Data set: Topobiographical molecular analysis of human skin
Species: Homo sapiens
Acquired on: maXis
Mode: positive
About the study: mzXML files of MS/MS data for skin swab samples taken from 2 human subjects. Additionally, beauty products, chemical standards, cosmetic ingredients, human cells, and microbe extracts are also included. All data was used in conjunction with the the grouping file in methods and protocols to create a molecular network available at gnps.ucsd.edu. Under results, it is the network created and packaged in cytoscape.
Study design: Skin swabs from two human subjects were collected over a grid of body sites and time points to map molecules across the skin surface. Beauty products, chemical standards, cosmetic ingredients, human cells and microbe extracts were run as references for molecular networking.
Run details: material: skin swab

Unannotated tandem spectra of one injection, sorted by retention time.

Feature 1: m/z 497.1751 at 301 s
strong (>30%): 261.1064 497.1736
medium (5-30%): 93.0686 99.0401 99.0797 107.0844 110.0669 141.1157 177.0607 181.0993 183.0981 262.1108 297.1730 325.2131 329.1365 331.2066 445.3550 495.2578

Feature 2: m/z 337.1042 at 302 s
strong (>30%): 337.1045
medium (5-30%): 335.1835 335.2164
weak (<5%): 91.0542 99.0421 109.0597 119.0885 121.0965 133.1012 153.0191 159.0813 215.0979 223.0947 245.0675 290.1307 300.1310 302.2737 320.2841

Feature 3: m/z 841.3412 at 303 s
strong (>30%): 841.3473
medium (5-30%): 105.0689 117.0695 128.0600 129.0672 131.0861 143.0836 147.0760 168.0873 169.0971 195.1199 219.1173 227.1262 268.2638 279.1741 287.2752 421.1966 481.2147

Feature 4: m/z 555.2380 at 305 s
strong (>30%): 555.2387
medium (5-30%): 115.0526 117.0696 131.0828 173.1267 223.1288 227.1322 245.1327 297.2480 349.2076 535.3207 537.3003 540.3473
weak (<5%): 143.1017 145.1050 164.0749 253.1125 521.3574

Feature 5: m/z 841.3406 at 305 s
strong (>30%): 841.3409
medium (5-30%): 91.0509 107.0834 119.0819 129.0677 131.0822 159.1158 169.1032 185.0969 237.1621 279.1714 281.1541 318.2980 339.1930 481.2141 541.2354 601.2546 700.3073

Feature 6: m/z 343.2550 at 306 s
strong (>30%): 105.0324 163.0739
medium (5-30%): 106.0379 129.0643 130.0494 147.0761 148.0785 164.0756 175.1083 191.1780 200.0731 237.2348 267.1953 277.2111 286.1583 297.2480 307.2261 326.2762

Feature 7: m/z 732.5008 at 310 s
strong (>30%): 318.2992
medium (5-30%): 105.0669 119.0859 145.0287 177.0526 203.1072 264.2612 282.2758 300.2905 316.3210 319.3006 327.1611 415.2125 437.1927 438.1988 521.2182 732.5059
weak (<5%): 695.4279

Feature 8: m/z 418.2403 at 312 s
strong (>30%): 401.2142 402.2189
medium (5-30%): 111.0417 112.0460 119.0844 120.0868 142.0738 201.1066 219.1230 222.0937 227.0581 227.1352 263.0873 281.1359 333.0073 335.2277 385.2691 403.2221

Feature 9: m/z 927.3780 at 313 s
strong (>30%): 927.3846
medium (5-30%): 105.0689 117.0679 155.0859 157.1029 161.0931 181.0946 195.1121 306.1943 507.2383 567.2505 627.2712 687.2955 688.2831 747.3179 923.0160 924.0182 925.4956

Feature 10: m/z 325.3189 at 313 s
strong (>30%): 308.2913 309.2908 323.1629 325.3190
medium (5-30%): 107.0715 120.0843 133.0619 153.0773 176.0813 177.0916 191.0984 199.1154 238.9990 250.1135 259.1740 261.1881 275.1972 291.1894

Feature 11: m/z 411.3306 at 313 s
strong (>30%): 119.0853 177.0880 201.1079 411.3304
medium (5-30%): 95.0832 105.0322 123.0443 171.1062 178.0901 205.1985 250.1544 261.1496 261.1721 263.1615 273.1684 377.1936 395.2034 409.2252

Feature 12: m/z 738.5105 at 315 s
strong (>30%): 344.3149
medium (5-30%): 130.0482 133.0670 161.0914 278.2810 290.2841 308.2951 309.2982 326.3037 343.2565 345.3184 346.3138 417.1892 736.4551 738.5198
weak (<5%): 181.1022 307.2848 399.2476

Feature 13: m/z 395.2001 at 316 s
strong (>30%): 105.0327 177.0900
medium (5-30%): 106.0393 111.0418 129.0521 146.0711 153.0930 178.0958 182.1659 195.0970 201.1108 209.1180 215.1418 273.1676 375.2468 380.1858 393.2210 393.2530

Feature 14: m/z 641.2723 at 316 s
strong (>30%): 641.2798
medium (5-30%): 105.0673 107.0819 119.0852 129.0696 143.0842 156.0901 157.0973 199.1465 209.1477 227.1354 300.2903 311.2139 335.2132 337.1031 338.1003 639.3679
weak (<5%): 336.2174

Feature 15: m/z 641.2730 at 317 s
strong (>30%): 641.2775
medium (5-30%): 129.0668 331.1862 335.2203
weak (<5%): 95.0857 105.0651 109.1041 157.0987 195.0963 199.1457 201.1575 227.1310 261.1111 403.7091 581.2600 623.3880 624.3768 639.3289

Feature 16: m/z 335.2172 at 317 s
strong (>30%): 335.2173
medium (5-30%): 133.9813 135.1113 149.0591 150.0638 189.0209 195.1017 249.1524 290.1742 333.1834 333.1943
weak (<5%): 117.0686 128.0670 142.0787 198.9921 222.1116 255.1253 274.0969

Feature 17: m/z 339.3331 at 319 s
strong (>30%): 337.1037 339.3364
medium (5-30%): 96.0575 97.9687 107.0827 123.1120 141.0686 153.0945 163.0748 203.0398 221.1526 239.0883 271.1817 320.2807 322.3042 323.2193 337.1957 337.2305

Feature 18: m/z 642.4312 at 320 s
strong (>30%): 282.2771 300.2865
medium (5-30%): 123.0811 129.0668 131.0882 149.0619 252.2679 264.2684 283.2826 284.2851 301.2957 315.1260 331.1841 332.1874 349.2033 609.3321 623.4168 640.3752

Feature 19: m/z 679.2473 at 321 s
strong (>30%): 337.1022 365.1346 366.1381
medium (5-30%): 105.0312 149.0593 338.1060 344.3126 362.3236 365.1852 367.1411 502.2400 522.2877 524.2460 665.4252
weak (<5%): 290.2764 363.3277 541.1702 659.4343

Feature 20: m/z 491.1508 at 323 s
strong (>30%): 334.0953
medium (5-30%): 105.0326 149.0582 335.0975 371.0784 475.1051
weak (<5%): 150.0618 178.9994 249.0436 267.0521 285.0620 336.0935 389.0892 476.1075

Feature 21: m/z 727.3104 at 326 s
strong (>30%): 727.3145
medium (5-30%): 91.0539 105.0676 109.0992 121.1018 131.0832 145.1019 155.0854 169.0975 183.1132 225.1635 286.1856 346.1986 411.2330 646.3207 667.2910 725.3641 725.4044

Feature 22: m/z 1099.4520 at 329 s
strong (>30%): 1099.4579
medium (5-30%): 117.0670 129.0748 145.0975 181.0956 197.1340 219.1157 247.1440 260.1513 417.2358 679.2989 799.3425 800.3494 859.3735 919.3909 980.4221 1095.5084 1096.5088

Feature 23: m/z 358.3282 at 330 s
strong (>30%): 105.0315 163.0741 322.3076
medium (5-30%): 125.0920 129.0640 130.0463 147.0718 164.0755 177.0911 209.1965 249.1492 292.2981 292.3078 295.1747 323.3155 324.3278 340.3139 341.3122

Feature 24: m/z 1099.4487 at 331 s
strong (>30%): 1099.4547
medium (5-30%): 91.0523 105.0684 143.0847 171.1141 204.0893 221.1300 229.1022 315.1992 417.2363 499.2523 679.3037 799.3577 860.3739 919.3893 979.4018 1095.5043 1096.5118

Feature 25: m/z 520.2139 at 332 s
strong (>30%): 105.0316 149.0585 293.1018
medium (5-30%): 125.0950 150.0631 163.0733 193.0829 249.1451 279.1832 294.0988 314.7188 337.1283 338.1331 361.1744 505.3363 517.3130 518.2853 520.2173

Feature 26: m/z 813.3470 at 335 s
strong (>30%): 813.3499
medium (5-30%): 93.0694 372.2262
weak (<5%): 131.0859 145.0931 157.0952 181.1002 251.1782 261.1609 301.1273 313.1970 371.2183 453.2230 557.5669 633.2932 733.3537 809.3958 811.4722

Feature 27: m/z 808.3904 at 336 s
strong (>30%): 145.1006 209.1311 251.1789 311.1995 371.2190 431.2404 491.2570 671.3237 731.3445 732.3543 808.3911
medium (5-30%): 105.0693 117.0729 131.0850 252.1805 445.2588 558.2009 787.4614

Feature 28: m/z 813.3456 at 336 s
strong (>30%): 813.3525
medium (5-30%): 105.0695 109.0659 131.0828 135.1135 155.0838 157.0996 181.0992 187.1122 195.1155 197.1350 251.1793 311.2000 513.2442 633.2996 732.3511 734.3649 810.3878

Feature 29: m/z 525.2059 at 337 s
strong (>30%): 525.2090
weak (<5%): 127.1124 129.0655 135.0788 164.0800 167.1452 261.1045 305.0956 338.1060 409.1220 438.1740 457.3698 463.1878 467.3023 473.3602 489.3562 507.3649 523.2714

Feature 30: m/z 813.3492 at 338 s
strong (>30%): 813.3495
medium (5-30%): 129.0678 131.0819 155.0820 184.1191 197.1374 311.1970 313.1511 349.1733 365.2361 371.2206 454.2203 525.2933 697.5563 732.3499 733.3519 810.3919 811.4580

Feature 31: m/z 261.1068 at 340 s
strong (>30%): 261.1082
medium (5-30%): 108.0819 156.0591 167.1093 173.1277 189.0700 207.1340 213.0733 225.1471 227.1623 259.0809
weak (<5%): 151.1118 191.0654 205.1900 209.1476 225.1859 259.0462 259.2798

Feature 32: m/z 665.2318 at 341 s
strong (>30%): 337.1032 351.1205 352.1202
medium (5-30%): 105.0343 194.1031 240.1531 243.2037 293.2048 338.1029 353.1269 364.1996 365.1388 474.0205 487.3411 499.2147 662.4141 663.3235 663.3867

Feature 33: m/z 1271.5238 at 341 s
strong (>30%): 1271.5249
medium (5-30%): 155.0871 205.1017 589.3169 593.3905 791.3478 911.3990 971.4141 973.4255 1031.4429 1091.4564 1092.4628 1151.4899 1152.4979 1211.5059 1212.5164 1213.5322 1268.5758

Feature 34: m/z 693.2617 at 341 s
strong (>30%): 351.1204 365.1322
medium (5-30%): 103.0550 139.1083 145.1026 191.1424 212.1572 245.1485 352.1252 353.3505 366.1377 367.1362 400.1098 485.2585 525.7037 544.3370 689.4673 691.4376

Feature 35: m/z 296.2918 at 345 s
strong (>30%): 296.2924
medium (5-30%): 95.0857 118.0689 126.9915 152.0788 161.0914 185.1648 214.1166 228.1493 235.0811 237.0491 248.2025 251.8681 255.2365 257.2427 277.2131 294.2000 294.6934

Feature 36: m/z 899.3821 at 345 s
strong (>30%): 899.3892
medium (5-30%): 101.0706 117.0703 167.0865 185.1323 197.1256 207.1144 209.1263 235.1433 249.1619 277.1936 296.2900 425.1628 511.2583 540.2648 599.2827 818.4005 849.8340

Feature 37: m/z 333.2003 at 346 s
strong (>30%): 105.0315 149.0580
medium (5-30%): 95.0799 106.0351 150.0627 243.2161 291.1936 331.1857 333.2026
weak (<5%): 95.0469 135.1159 168.9778 171.1115 191.1067 218.0855 257.1394 261.1593 269.1686

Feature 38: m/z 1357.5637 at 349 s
strong (>30%): 1238.5189 1297.5402 1298.5547 1357.5625
medium (5-30%): 143.0824 145.0995 556.3154 573.3196 1117.4788 1118.4967 1177.5071 1178.5145 1237.5255 1239.5166 1299.5713 1300.5735 1353.6165 1354.6367

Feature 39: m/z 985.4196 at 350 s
strong (>30%): 985.4231
medium (5-30%): 117.0700 121.0968 143.0809 154.0736 181.1015 363.2311 364.2407 565.2694 625.2928 685.3190 686.3162 805.3575 904.4280 982.4798 983.4617
weak (<5%): 161.0938 195.1123

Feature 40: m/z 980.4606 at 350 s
strong (>30%): 141.0694 169.0985 903.4276 904.4217 980.4666
medium (5-30%): 117.0658 119.0842 131.0838 157.0999 168.0822 195.1115 221.1370 303.2092 363.2308 505.2619 565.2704 603.3126 625.2829

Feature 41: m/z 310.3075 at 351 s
strong (>30%): 310.3085
medium (5-30%): 280.2978 292.2992
weak (<5%): 139.0778 149.1337 190.0609 193.1293 209.1159 231.1712 257.2414 275.1948 281.2982 287.2459 291.1954 293.2016 293.2889 301.0859 308.2170

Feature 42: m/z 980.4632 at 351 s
strong (>30%): 117.0686 219.1138 303.2101 363.2278 903.4246 904.4370 980.4736
medium (5-30%): 128.0637 141.0653 147.1167 155.0793 167.0833 179.0813 183.1164 236.1567 543.2819 603.3234 905.4284

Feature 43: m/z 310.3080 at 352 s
strong (>30%): 310.3087
medium (5-30%): 93.0675 121.0973 145.0970 161.1341 163.1442 211.1621 239.0912 245.1902 251.1970 263.1937 273.1758 279.1625 280.2971 291.1906 293.1695 293.2079 308.2216

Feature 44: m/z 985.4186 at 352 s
strong (>30%): 985.4242
medium (5-30%): 117.0685 132.0866 133.0977 135.1112 163.1188 261.1591 303.2107 363.2281 383.3139 407.2559 423.2461 672.4468 685.3160 726.3124 981.4638 982.5916 983.4511

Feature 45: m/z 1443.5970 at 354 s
strong (>30%): 1323.5668 1383.5856 1384.5831 1443.6045
medium (5-30%): 223.1497 521.2952 581.3326 821.4171 1143.4972 1203.5492 1204.5054 1263.5345 1264.5234 1265.5222 1324.5734 1385.6180 1439.6522 1440.6500

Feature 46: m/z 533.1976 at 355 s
strong (>30%): 362.1259 503.1358
medium (5-30%): 105.0319 163.0741 363.1262 504.1399
weak (<5%): 160.9888 164.0796 178.9999 341.0682 359.0787 364.1242 399.1115 521.1479 531.3618

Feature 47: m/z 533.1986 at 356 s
strong (>30%): 362.1266
medium (5-30%): 105.0332 137.0943 143.0710 147.1181 157.1040 163.0731 167.1478 172.0620 193.0851 253.1411 361.1704 364.2146 503.1345 504.1421 523.1447 531.2830 531.3651

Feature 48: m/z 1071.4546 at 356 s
strong (>30%): 1071.4647
medium (5-30%): 117.0712 119.0836 143.0876 145.0994 157.1032 389.2453 449.2688 591.2875 651.3126 771.3621 831.3712 891.4000 951.4160 990.4580 1066.4863 1067.5083 1068.5184

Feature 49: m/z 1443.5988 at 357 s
strong (>30%): 1383.5792 1443.5985
medium (5-30%): 135.0765 297.1646 581.3261 1023.4696 1083.4557 1203.5256 1263.5225 1264.5431 1323.5757 1324.5596 1325.5753 1384.5780 1385.5928 1438.6537 1439.6610 1440.6674

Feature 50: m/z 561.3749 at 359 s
strong (>30%): 561.3773
medium (5-30%): 121.0610 166.0878 187.1485 189.0808 209.1245 233.1868 234.1855 261.1094 407.2117 497.2972 523.3265 552.8646 553.3702 553.8712 555.3398 559.3129 559.3613

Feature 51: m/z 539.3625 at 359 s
strong (>30%): 530.8491 539.3662
medium (5-30%): 133.0796 165.0858 233.1916 234.1977 260.1191 277.2216 337.1036 474.7867 477.2712 518.9966 525.3297 531.3544 532.3574 533.3327 533.8337 537.3965

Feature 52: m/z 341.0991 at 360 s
strong (>30%): 105.0319 163.0737
medium (5-30%): 106.0365 125.0230 164.0763 339.1082 339.2126
weak (<5%): 95.0856 135.0473 137.1385 149.0570 151.1092 154.1155 165.0492 185.9635 280.2831 324.3292 339.1852

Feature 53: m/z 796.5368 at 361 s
strong (>30%): 796.5397
medium (5-30%): 121.0617 161.0912 227.1292 233.1868 779.5051
weak (<5%): 119.0777 121.0995 133.0886 163.1112 235.1261 387.2384 435.2200 442.1700 452.3156 457.1615 522.3129 794.4880

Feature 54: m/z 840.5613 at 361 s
strong (>30%): 840.5647
medium (5-30%): 111.0872 121.0689 184.1137 199.1434 227.1023 233.1873 246.0489 248.1469 327.2636 365.2133 419.2554 448.7202 495.3285 497.1156 550.6543 644.3680 823.5327

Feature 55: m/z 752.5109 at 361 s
strong (>30%): 752.5119
medium (5-30%): 121.0632 233.1873 735.4846 736.4875 737.4846
weak (<5%): 119.0863 133.0826 217.1732 227.1292 229.1412 251.0437 277.2200 333.1742 360.9891 371.0956 401.2160 739.4506

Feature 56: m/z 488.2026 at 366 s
strong (>30%): 317.1319
medium (5-30%): 105.0324 163.0753 177.0892 226.0826 257.0693 275.0775 313.2731 318.1367 338.0415 339.0412 385.1188 457.1718 458.1743
weak (<5%): 258.0635 259.0791 281.0977 329.1273

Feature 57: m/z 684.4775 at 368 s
strong (>30%): 324.3240 342.3346
medium (5-30%): 105.0309 121.1004 133.0990 163.0714 227.1263 256.0915 294.3101 306.3141 325.3279 343.3388 514.2700 633.3629 669.3962
weak (<5%): 342.1798 665.4156 681.4171

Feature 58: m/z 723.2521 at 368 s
strong (>30%): 381.1082
medium (5-30%): 365.1318 366.1399 382.1104 383.1100
weak (<5%): 211.0524 224.1369 342.3380 355.2141 360.2492 367.1414 417.3240 520.5787 548.2450 636.2884 689.4282 707.4686 720.3612

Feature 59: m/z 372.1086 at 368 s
strong (>30%): 105.0318 163.0743 370.1097
medium (5-30%): 106.0359 107.0386 107.0697 130.0461 148.0597 187.0230 215.1271 253.0172 275.2609 292.2842 337.3265 355.2106 356.2208 356.3241 372.1131

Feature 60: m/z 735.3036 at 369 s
strong (>30%): 225.1530 261.1700 287.1885 331.2132 735.3061
medium (5-30%): 163.0705 178.9998 241.1456 243.1606 259.1524 269.1799 288.1962 305.1979 313.2065 365.1346 377.1955 393.1601 411.1626
